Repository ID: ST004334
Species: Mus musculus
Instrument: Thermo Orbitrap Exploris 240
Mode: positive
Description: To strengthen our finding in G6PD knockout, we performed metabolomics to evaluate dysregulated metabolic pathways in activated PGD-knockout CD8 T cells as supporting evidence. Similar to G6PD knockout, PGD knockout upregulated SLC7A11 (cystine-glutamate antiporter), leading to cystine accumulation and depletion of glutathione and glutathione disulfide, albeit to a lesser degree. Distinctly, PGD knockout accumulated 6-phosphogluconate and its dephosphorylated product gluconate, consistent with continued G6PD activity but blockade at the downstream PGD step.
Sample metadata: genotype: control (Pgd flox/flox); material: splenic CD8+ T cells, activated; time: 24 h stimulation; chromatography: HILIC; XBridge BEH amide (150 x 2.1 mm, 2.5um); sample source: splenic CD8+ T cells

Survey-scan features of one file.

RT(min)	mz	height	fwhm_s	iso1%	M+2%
1.12	157.133	3.4e6	6	-	-
1.15	239.149	2.8e6	6	-	-
1.17	122.096	2.0e6	17	-	-
1.38	195.123	4.1e6	8	-	-
1.38	239.149	3.0e6	16	-	-
1.41	157.133	3.9e6	16	-	-
1.52	195.123	4.1e6	7	-	-
1.52	239.149	3.0e6	7	-	-
1.52	132.102	7.7e5	5	-	-
1.77	139.123	2.2e6	6	-	-
1.85	139.123	5.1e6	9	-	-
1.87	195.123	4.8e6	29	-	-
1.87	157.133	4.6e6	29	-	-
1.87	239.149	3.2e6	29	-	-
1.87	164.143	1.4e6	13	-	-
1.87	184.181	8.2e5	51	-	-
1.89	545.350	4.5e6	10	33	6
1.89	560.386	3.8e6	11	37	7
1.89	122.096	2.4e6	7	-	-
1.89	586.402	9.0e5	10	38	7
1.90	532.354	2.9e7	10	35	7
1.90	504.324	1.1e7	7	32	5
1.90	150.128	1.3e6	10	-	-
1.92	122.096	2.4e6	23	-	-
1.92	178.159	1.1e6	10	-	-
1.92	559.215	7.7e5	5	35	5
1.94	139.123	4.5e6	12	-	-
1.94	344.228	1.0e6	36	-	-
2.07	157.133	5.8e6	16	-	-
2.07	185.165	1.5e6	10	-	-
2.07	159.149	9.8e5	8	-	-
2.07	184.181	9.1e5	10	-	-
2.10	355.063	1.2e6	5	20	3
2.19	195.123	4.2e6	5	-	-
2.19	239.149	2.9e6	10	-	-
2.19	122.096	2.2e6	6	-	-
2.21	372.293	5.8e6	6	24	4
2.21	529.248	3.3e6	5	32	3
2.21	484.190	1.0e6	6	25	4
2.23	159.149	8.8e5	37	-	-
2.24	344.261	1.1e7	5	22	4
2.26	330.246	1.4e6	5	18	4
2.26	670.274	1.2e6	5	39	-
2.26	625.216	9.2e5	5	34	6
2.26	132.102	9.1e5	68	-	-
2.28	316.231	2.3e6	4	16	3
2.29	924.271	1.3e6	6	78	65
2.29	178.159	1.1e6	47	-	-
2.29	719.346	9.0e5	6	34	-
2.31	708.512	1.9e7	8	50	12
2.31	776.234	4.2e6	7	75	56
2.31	721.508	2.7e6	7	47	11
2.31	850.253	2.6e6	6	75	58
2.31	122.096	2.6e6	17	-	-
2.31	164.143	1.4e6	42	-	-
2.31	150.128	1.4e6	47	-	-
2.31	804.265	1.1e6	6	72	49
2.31	674.289	9.8e5	6	27	-
2.31	682.364	7.8e5	6	34	-
2.33	702.215	5.7e6	6	65	48
2.33	466.176	1.6e6	5	18	-
2.33	730.246	1.4e6	6	60	43
2.34	680.481	2.1e7	7	47	12
2.34	628.196	7.2e6	6	59	39
2.34	663.454	6.7e6	9	42	10
2.34	736.544	4.0e6	8	51	13
2.34	654.333	2.5e6	6	36	7
2.34	656.228	1.9e6	6	54	33
2.34	518.369	1.4e6	6	31	6
2.34	536.429	1.1e6	6	29	-
2.34	780.570	9.0e5	8	47	13
2.34	546.400	8.9e5	6	19	-
2.36	391.284	5.7e7	6	26	4
2.36	436.343	2.3e7	6	29	4
2.36	554.177	7.4e6	5	51	30
2.36	149.024	4.7e6	7	7	-
2.36	407.386	3.6e6	6	21	-
2.36	464.374	2.6e6	6	27	3
2.36	582.208	2.6e6	6	43	25
2.36	538.445	1.8e6	5	29	-
2.36	449.338	1.4e6	6	25	-
2.36	798.589	1.3e6	4	51	-
2.37	463.131	4.3e6	4	36	21
2.37	279.159	2.6e6	8	14	-
2.37	480.158	2.2e6	5	35	20
2.39	336.313	2.4e7	6	20	2
2.39	340.358	4.7e6	6	21	2
2.39	149.023	4.5e6	7	7	-
2.39	326.342	3.4e6	7	18	-
2.39	371.102	3.2e6	8	24	15
2.39	351.324	2.5e6	5	14	-
2.39	508.189	2.2e6	6	36	19
2.40	389.113	4.3e6	5	31	15
2.40	445.121	2.1e6	6	30	20
2.40	246.152	1.4e6	5	-	-
2.40	167.055	1.0e6	7	-	-
2.40	288.269	1.0e6	6	16	-
2.40	434.171	9.3e5	5	21	14
2.40	149.045	8.2e5	7	-	-
2.42	312.327	6.4e6	6	21	1
2.42	260.238	6.0e6	6	18	-
2.42	298.311	3.5e6	6	18	-
2.42	430.245	3.5e6	5	21	3
2.42	297.083	2.8e6	6	-	-
2.42	223.064	1.5e6	7	-	-
2.42	269.248	7.9e5	6	-	-
2.44	355.065	6.6e6	6	19	3
2.44	286.202	1.1e6	6	10	-
2.44	269.175	9.7e5	5	-	-
2.44	253.180	7.9e5	5	-	-
2.45	284.295	3.2e6	6	15	-
2.45	151.097	2.2e6	4	8	-
2.45	227.201	1.2e6	5	-	-
2.45	270.280	1.0e6	6	10	-
2.47	401.342	1.0e6	6	25	-
2.49	151.097	3.7e6	4	5	-
2.49	338.342	2.0e6	7	18	-
2.49	280.250	1.9e6	5	8	-
2.50	232.206	1.8e6	6	11	-
2.50	377.327	1.2e6	4	17	-
2.52	238.090	5.4e6	5	11	3
2.52	234.185	1.2e6	6	9	-
2.52	356.353	9.9e5	5	19	-
2.52	363.311	7.7e5	5	15	-
2.54	438.380	4.7e6	5	26	3
2.54	452.395	2.6e6	5	23	-
2.54	394.353	1.9e6	5	22	-
2.54	380.338	1.8e6	5	19	-
2.54	408.369	1.3e6	6	19	-
2.54	538.432	1.0e6	6	27	-
2.54	466.411	7.7e5	5	27	-
2.55	424.364	3.4e6	5	20	-
2.55	444.333	1.2e6	5	23	-
2.55	582.458	1.1e6	5	32	-
2.57	432.238	4.8e7	6	27	4
2.57	415.212	3.6e7	6	27	4
2.57	482.406	6.0e6	5	27	3
2.57	846.443	4.4e6	4	56	16
2.57	496.421	3.1e6	6	26	4
2.57	352.307	1.6e6	5	16	-
2.57	437.194	9.5e5	6	27	-
2.57	172.170	8.7e5	6	-	-
2.57	510.437	8.2e5	5	24	-
2.59	460.269	9.0e7	7	29	5
2.59	473.265	7.8e6	8	28	4
2.59	514.317	2.8e6	7	30	6
2.59	680.481	1.6e6	8	47	-
2.59	488.358	1.2e6	5	26	-
2.59	571.338	1.1e6	7	37	-
2.60	488.301	7.0e6	8	29	5
2.60	195.123	4.8e6	25	-	-
2.60	468.390	3.8e6	5	25	4
2.60	540.448	2.8e6	6	31	6
2.62	526.432	5.5e6	5	30	5
2.62	584.474	1.7e6	5	33	6
2.62	404.207	1.5e6	5	22	-
2.62	387.181	1.3e6	5	22	-
2.64	316.212	1.1e7	5	18	1
2.64	512.416	3.4e6	5	27	4
2.64	570.458	3.0e6	5	33	6
2.64	219.138	2.2e6	5	11	-
2.64	532.385	1.4e6	5	31	-
2.64	233.915	1.3e6	8	-	-
2.64	235.913	1.2e6	9	-	-
2.64	517.331	9.2e5	5	27	-
2.66	186.149	8.0e5	5	-	-
2.67	219.187	2.2e7	5	13	-
2.67	160.043	2.4e6	4	-	-
2.67	380.164	2.2e6	5	16	-
2.67	556.443	2.1e6	6	29	5
2.67	576.411	1.1e6	5	33	-
2.67	277.240	8.4e5	5	-	-
2.69	614.484	1.4e6	6	32	7
2.69	288.290	9.1e5	5	-	-
2.71	476.265	1.1e6	7	26	-
2.72	122.096	3.6e6	14	11	-
2.72	620.437	1.4e6	5	32	8
2.72	600.469	1.3e6	5	34	-
2.72	243.183	1.2e6	5	27	-
2.72	658.510	1.2e6	5	38	8
2.74	643.226	4.0e6	6	36	6
2.74	664.463	1.4e6	5	37	8
2.74	331.109	1.1e6	6	12	-
2.74	644.495	8.8e5	4	35	-
2.76	157.134	7.5e6	19	-	-
2.76	210.197	2.1e6	12	9	-
2.76	185.165	1.9e6	18	9	-
2.77	669.205	9.8e5	5	37	-
2.77	708.490	9.1e5	5	41	-
2.79	309.127	9.2e7	8	17	4
2.79	617.247	3.0e6	3	30	-
2.79	367.180	2.0e6	8	-	-
2.79	680.481	1.8e6	9	44	11
2.79	774.544	9.7e5	4	55	-
2.79	382.216	8.4e5	4	-	-
2.81	187.144	4.7e6	4	9	-
2.81	748.529	2.8e6	4	44	-
2.81	724.529	2.6e6	7	46	14
2.81	790.539	2.5e6	5	46	-
2.81	750.544	2.2e6	5	45	-
